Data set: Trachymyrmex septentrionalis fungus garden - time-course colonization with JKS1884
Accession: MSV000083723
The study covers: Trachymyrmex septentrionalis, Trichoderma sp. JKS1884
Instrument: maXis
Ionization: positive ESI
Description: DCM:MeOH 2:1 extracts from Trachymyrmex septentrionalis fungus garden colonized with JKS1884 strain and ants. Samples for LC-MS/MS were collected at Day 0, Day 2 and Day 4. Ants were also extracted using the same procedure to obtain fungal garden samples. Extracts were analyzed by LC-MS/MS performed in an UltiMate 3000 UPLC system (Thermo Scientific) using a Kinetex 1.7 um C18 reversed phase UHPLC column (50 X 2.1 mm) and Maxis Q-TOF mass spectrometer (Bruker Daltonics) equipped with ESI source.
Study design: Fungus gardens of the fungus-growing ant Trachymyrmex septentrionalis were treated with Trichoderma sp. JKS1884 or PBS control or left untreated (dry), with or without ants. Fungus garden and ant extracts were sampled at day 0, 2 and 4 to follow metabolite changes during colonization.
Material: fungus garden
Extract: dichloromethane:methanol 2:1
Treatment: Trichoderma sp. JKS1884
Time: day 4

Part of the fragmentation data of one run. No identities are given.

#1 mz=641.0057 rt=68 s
175.117,10; 261.068,10; 386.020,7;
408.237,8; 413.277,7; 443.132,7;
475.554,9; 517.965,8; 518.003,9;
539.990,9; 601.817,8; 602.026,100;
603.026,12; 606.832,7

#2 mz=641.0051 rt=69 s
186.975,5; 232.969,6; 312.931,5;
329.994,5; 370.156,7; 401.211,7;
422.164,5; 540.026,5; 575.984,6;
602.024,100; 603.032,15; 624.289,5;
639.332,5; 640.997,14

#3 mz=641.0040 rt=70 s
139.030,12; 205.134,14; 228.140,11;
317.191,11; 331.076,10; 416.987,11;
441.173,11; 455.998,10; 562.026,12;
582.017,13; 583.019,13; 602.021,100;
603.003,10; 604.021,12

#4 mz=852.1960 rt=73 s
116.072,10; 136.064,5; 143.083,5;
157.177,5; 229.151,23; 230.162,6;
231.171,100; 232.177,20; 233.077,6;
317.038,5; 360.900,5; 622.030,68;
623.028,15; 700.050,5

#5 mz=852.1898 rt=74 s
116.075,14; 132.105,21; 185.171,7;
229.157,44; 230.160,11; 231.170,87;
232.174,27; 233.015,7; 455.935,8;
461.041,10; 602.110,7; 622.032,100;
623.032,15; 646.537,9

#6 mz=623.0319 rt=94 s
289.944,7; 331.953,11; 351.961,9;
393.971,27; 413.976,14; 415.972,15;
455.986,22; 457.982,7; 475.994,23;
477.989,39; 540.006,100; 541.009,12;
558.016,38; 623.032,97

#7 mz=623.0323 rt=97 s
289.945,8; 331.955,15; 351.961,9;
393.971,25; 413.976,16; 415.972,15;
455.988,21; 457.985,7; 475.994,24;
477.991,45; 540.007,100; 541.009,13;
558.017,37; 623.033,93

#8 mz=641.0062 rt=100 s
113.062,9; 175.033,5; 222.909,5;
355.927,8; 431.210,5; 455.146,5;
492.245,6; 531.088,5; 554.687,7;
582.015,11; 602.021,100; 603.031,14;
622.042,5; 641.010,7

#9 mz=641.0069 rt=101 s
136.088,5; 188.009,7; 225.014,5;
285.027,6; 323.159,5; 503.201,6;
538.027,6; 540.003,8; 541.013,8;
581.981,6; 602.023,100; 603.014,10;
622.031,11; 641.006,5

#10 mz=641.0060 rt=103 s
339.160,7; 413.978,7; 421.012,6;
441.089,6; 455.986,8; 458.111,7;
461.165,6; 518.009,11; 523.966,7;
540.008,6; 541.000,6; 602.026,100;
603.040,24; 640.998,25

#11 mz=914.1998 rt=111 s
136.078,12; 291.166,12; 293.101,9;
293.135,17; 293.173,100; 294.128,5;
294.177,13; 295.160,14; 321.153,4;
622.031,12; 622.088,4; 644.025,21;
650.135,4; 724.430,4

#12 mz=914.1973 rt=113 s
136.062,5; 136.081,8; 291.153,9;
293.095,21; 293.172,100; 294.103,5;
294.180,12; 295.165,10; 295.188,9;
617.157,5; 622.023,5; 622.060,6;
644.013,27; 679.635,5

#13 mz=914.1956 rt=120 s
136.077,22; 278.145,10; 291.121,7;
293.172,100; 294.179,12; 295.168,15;
296.075,8; 296.171,6; 329.024,6;
493.009,5; 622.028,13; 644.003,27;
645.036,7; 672.199,6

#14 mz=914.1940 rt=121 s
136.076,17; 209.109,7; 241.144,6;
291.119,6; 291.152,8; 292.157,7;
293.169,100; 294.174,22; 295.161,18;
295.191,12; 296.166,7; 311.184,6;
507.719,6; 644.010,34

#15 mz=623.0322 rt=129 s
289.943,7; 331.953,10; 351.961,8;
393.969,22; 413.975,14; 415.971,16;
455.986,21; 457.984,6; 475.994,23;
477.989,40; 540.005,100; 541.009,12;
558.016,36; 623.032,92

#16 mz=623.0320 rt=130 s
289.944,7; 331.953,11; 351.958,9;
393.970,21; 413.975,14; 415.971,13;
455.986,18; 457.983,6; 475.990,24;
477.989,38; 540.005,100; 541.009,10;
558.016,32; 623.031,87

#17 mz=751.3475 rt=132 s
129.057,11; 398.168,6; 475.232,6;
509.217,18; 576.254,10; 591.127,7;
604.260,16; 606.272,7; 621.281,16;
622.025,17; 639.278,7; 705.987,16;
733.331,6; 751.346,100

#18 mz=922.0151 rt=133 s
212.034,3; 239.080,4; 293.187,4;
301.148,4; 302.007,5; 303.119,6;
305.135,11; 424.126,3; 517.050,3;
528.620,3; 644.009,6; 671.319,4;
789.998,4; 922.014,100

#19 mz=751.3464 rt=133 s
352.144,7; 491.205,9; 492.200,9;
509.215,11; 510.219,9; 576.263,21;
604.259,22; 605.263,6; 621.281,13;
622.022,9; 639.297,8; 721.351,6;
734.339,7; 751.343,100

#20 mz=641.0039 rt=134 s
162.107,17; 166.097,19; 187.146,18;
244.142,17; 251.122,24; 399.236,18;
418.162,19; 540.005,20; 562.005,25;
582.023,22; 602.014,100; 602.979,26;
603.020,24; 639.334,17

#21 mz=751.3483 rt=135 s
327.112,5; 330.022,5; 380.139,6;
491.209,14; 492.212,7; 509.210,9;
576.260,11; 578.262,9; 604.254,15;
621.285,13; 622.292,12; 705.977,7;
734.318,6; 751.353,100

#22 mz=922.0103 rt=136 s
132.105,3; 154.013,4; 260.054,6;
274.913,4; 293.162,4; 301.071,14;
312.047,4; 507.221,5; 597.068,4;
615.651,4; 644.013,4; 651.033,4;
748.020,5; 922.015,100

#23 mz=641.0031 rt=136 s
159.091,13; 200.146,15; 214.137,13;
245.184,23; 260.050,19; 314.079,16;
355.174,12; 425.144,12; 434.255,12;
454.166,12; 474.224,12; 602.028,100;
603.039,32; 641.008,21

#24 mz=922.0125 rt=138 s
143.121,3; 146.073,4; 245.070,3;
282.046,4; 301.077,37; 302.075,6;
303.067,4; 305.137,4; 462.096,3;
622.017,3; 643.397,6; 643.990,4;
677.966,5; 922.008,100

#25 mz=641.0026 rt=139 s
126.097,6; 145.092,7; 199.143,7;
213.153,6; 235.110,7; 256.107,6;
296.133,6; 364.254,7; 365.158,6;
365.215,7; 518.008,7; 602.021,100;
603.014,12; 640.997,10

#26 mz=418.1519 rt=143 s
131.089,17; 159.082,20; 171.117,14;
175.078,20; 189.129,12; 199.112,17;
203.072,36; 217.120,36; 221.081,100;
227.107,22; 235.044,16; 245.116,34;
263.124,16; 277.087,21

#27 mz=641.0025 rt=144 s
126.056,20; 133.107,21; 143.066,21;
265.108,20; 301.082,49; 305.133,21;
326.166,41; 350.121,20; 363.158,20;
371.146,22; 394.168,21; 397.152,22;
602.016,100; 603.012,45

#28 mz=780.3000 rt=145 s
239.049,8; 241.064,11; 252.039,8;
268.063,7; 280.035,9; 347.100,7;
348.090,9; 380.111,12; 409.125,10;
476.134,7; 490.142,7; 538.166,19;
633.224,9; 780.307,100

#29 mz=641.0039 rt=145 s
175.107,21; 185.093,17; 195.114,18;
201.127,17; 227.166,18; 301.076,23;
352.081,18; 357.175,20; 368.204,21;
433.139,22; 540.000,22; 545.199,19;
577.167,17; 602.028,100

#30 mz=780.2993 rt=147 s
239.047,4; 297.056,5; 299.066,5;
314.063,6; 346.080,5; 361.099,4;
366.103,4; 380.103,5; 391.103,5;
409.113,5; 538.166,6; 622.025,5;
778.309,5; 780.299,100

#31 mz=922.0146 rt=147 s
185.128,5; 279.093,4; 301.072,100;
302.069,8; 303.076,7; 305.131,4;
306.166,4; 313.125,3; 366.096,3;
406.063,4; 453.274,3; 643.983,5;
692.106,3; 922.011,75

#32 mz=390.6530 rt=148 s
95.056,10; 113.064,100; 136.079,12;
267.038,10; 282.053,21; 314.066,10;
323.052,10; 336.063,17; 346.085,15;
348.101,14; 363.104,12; 364.091,14;
365.128,11; 375.116,11

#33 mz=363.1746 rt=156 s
116.076,23; 120.086,9; 130.053,23;
136.079,13; 140.074,12; 150.056,11;
162.013,9; 171.081,15; 173.130,9;
176.094,16; 186.077,28; 189.089,12;
204.087,100; 214.067,10

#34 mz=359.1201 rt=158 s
116.077,6; 120.087,6; 146.118,7;
166.053,7; 183.114,5; 184.060,7;
201.124,8; 221.082,5; 243.129,9;
271.105,100; 272.094,39; 317.103,9;
357.187,5; 359.119,70

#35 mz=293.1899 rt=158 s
102.096,19; 120.086,6; 123.121,20;
128.107,5; 145.051,23; 177.097,4;
185.172,5; 187.106,4; 196.092,3;
202.108,100; 203.112,8; 231.132,4;
233.127,4; 284.187,6

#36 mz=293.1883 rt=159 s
102.097,37; 123.120,11; 129.108,6;
130.068,5; 136.088,5; 145.054,11;
146.055,13; 149.073,5; 165.085,5;
202.107,100; 203.112,6; 259.145,5;
265.018,5; 278.113,5

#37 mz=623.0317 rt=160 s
289.943,7; 331.953,13; 351.959,8;
393.970,22; 413.976,15; 415.973,14;
455.986,21; 457.982,6; 475.994,23;
477.989,38; 540.006,100; 541.010,11;
558.017,34; 623.032,91

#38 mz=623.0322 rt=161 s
289.945,7; 290.928,6; 331.953,11;
351.960,7; 393.970,21; 413.975,16;
415.971,14; 455.986,22; 475.993,25;
477.988,40; 540.005,100; 541.010,13;
558.017,33; 623.032,87

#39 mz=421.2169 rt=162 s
98.103,9; 133.053,41; 136.079,8;
141.106,8; 144.105,98; 175.115,7;
201.129,10; 216.124,10; 220.096,23;
244.116,21; 249.134,7; 262.129,100;
263.129,19; 276.145,12

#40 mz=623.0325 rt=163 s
289.944,7; 331.954,15; 351.960,8;
393.970,23; 413.977,15; 415.973,13;
455.986,22; 457.983,8; 475.993,22;
477.989,43; 540.006,99; 541.009,12;
558.016,35; 623.032,100

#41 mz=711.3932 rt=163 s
113.063,34; 115.091,15; 155.083,12;
182.117,31; 185.098,100; 186.105,17;
213.121,24; 227.138,23; 228.132,12;
243.134,25; 339.190,37; 340.179,12;
357.201,16; 581.336,14

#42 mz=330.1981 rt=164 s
110.075,47; 116.075,23; 116.111,22;
166.064,58; 171.150,92; 173.129,36;
199.147,25; 213.120,38; 233.141,24;
237.136,100; 238.139,28; 243.171,22;
261.133,52; 279.145,33

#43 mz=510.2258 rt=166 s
111.060,8; 145.047,12; 203.073,10;
213.124,8; 217.123,12; 221.082,38;
222.089,10; 245.118,9; 263.123,8;
281.146,8; 389.146,10; 407.159,19;
466.237,100; 467.245,22

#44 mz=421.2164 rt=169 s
120.085,6; 130.093,6; 133.053,67;
134.059,9; 144.108,23; 162.074,7;
178.053,12; 205.099,6; 216.121,7;
220.100,11; 244.115,15; 262.128,100;
263.132,13; 264.131,10

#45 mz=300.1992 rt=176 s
95.090,8; 102.096,43; 123.122,40;
143.093,9; 143.119,22; 145.053,25;
159.068,19; 171.115,11; 189.122,14;
193.141,10; 202.109,100; 203.113,13;
216.123,76; 217.122,13

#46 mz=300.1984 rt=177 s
102.096,32; 123.121,40; 132.106,9;
143.122,66; 145.052,12; 159.065,17;
189.123,22; 202.109,100; 203.113,9;
216.125,69; 221.083,12; 228.128,10;
239.089,14; 245.150,14

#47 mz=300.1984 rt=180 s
102.097,37; 115.042,10; 123.121,36;
143.121,43; 145.051,12; 149.061,8;
159.072,19; 187.145,10; 193.139,9;
202.109,100; 203.116,10; 203.141,9;
216.124,66; 217.125,16

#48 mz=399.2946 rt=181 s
104.111,15; 114.096,8; 118.090,5;
155.085,6; 171.150,10; 173.096,7;
190.052,8; 201.162,100; 202.165,10;
208.061,22; 218.050,5; 229.156,15;
286.177,5; 397.180,6

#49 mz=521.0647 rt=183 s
159.096,14; 178.060,14; 201.124,13;
229.044,13; 262.129,22; 263.067,12;
276.139,20; 291.057,27; 292.129,14;
313.079,13; 429.133,45; 430.136,13;
455.108,15; 521.066,100

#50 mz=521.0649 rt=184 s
197.035,8; 248.055,9; 251.129,8;
262.127,9; 276.144,8; 291.060,19;
313.081,9; 314.085,10; 428.124,9;
429.125,41; 430.128,10; 455.107,16;
456.107,7; 521.062,100

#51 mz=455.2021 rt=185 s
120.086,7; 132.084,52; 133.088,6;
178.088,100; 179.091,13; 183.113,3;
200.140,13; 229.155,3; 250.106,3;
278.102,21; 279.106,3; 291.167,7;
296.113,90; 297.117,13

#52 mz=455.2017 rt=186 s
105.076,3; 119.039,5; 120.086,7;
130.069,3; 132.084,56; 133.088,6;
178.088,100; 179.090,11; 200.141,4;
250.108,4; 278.102,15; 291.171,4;
296.112,81; 297.116,14

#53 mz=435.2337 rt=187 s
98.101,11; 120.083,7; 132.068,7;
133.052,100; 144.105,19; 147.046,14;
161.050,6; 204.103,25; 245.151,8;
258.137,23; 259.136,5; 276.143,92;
277.149,8; 292.201,12

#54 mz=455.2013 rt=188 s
132.083,32; 146.085,6; 178.088,100;
179.091,10; 200.141,11; 201.125,10;
227.095,6; 228.131,12; 229.123,5;
229.151,9; 250.105,8; 278.103,16;
296.111,62; 297.120,7

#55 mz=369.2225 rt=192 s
100.118,24; 114.132,100; 120.085,11;
175.120,18; 178.052,90; 185.106,9;
206.047,15; 214.086,11; 231.116,14;
234.114,38; 235.115,10; 271.174,13;
302.218,8; 358.214,10

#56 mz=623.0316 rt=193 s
289.943,6; 331.952,14; 351.960,7;
393.971,23; 413.977,16; 415.971,14;
455.986,19; 457.982,7; 475.992,21;
477.990,35; 540.006,100; 541.008,11;
558.016,34; 623.032,94

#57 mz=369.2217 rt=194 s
100.118,8; 114.132,58; 115.131,6;
131.094,6; 175.119,15; 178.052,100;
179.056,14; 206.048,8; 214.088,8;
234.113,54; 235.116,10; 266.082,8;
271.169,7; 367.204,13

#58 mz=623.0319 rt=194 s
289.941,6; 331.954,13; 351.960,10;
393.969,25; 413.976,15; 415.972,18;
455.988,19; 457.981,7; 475.992,21;
477.989,43; 540.005,100; 541.008,10;
558.016,35; 623.032,96

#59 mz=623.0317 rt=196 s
289.943,7; 331.953,10; 351.959,9;
393.970,19; 413.977,14; 415.972,14;
455.986,18; 457.982,7; 475.993,22;
477.989,38; 540.005,100; 541.008,12;
558.017,29; 623.032,92

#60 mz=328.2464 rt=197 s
100.116,10; 114.132,100; 115.138,8;
133.100,5; 175.122,16; 183.115,6;
184.008,5; 185.100,7; 199.181,27;
201.134,5; 227.177,6; 244.130,5;
248.091,10; 288.201,9
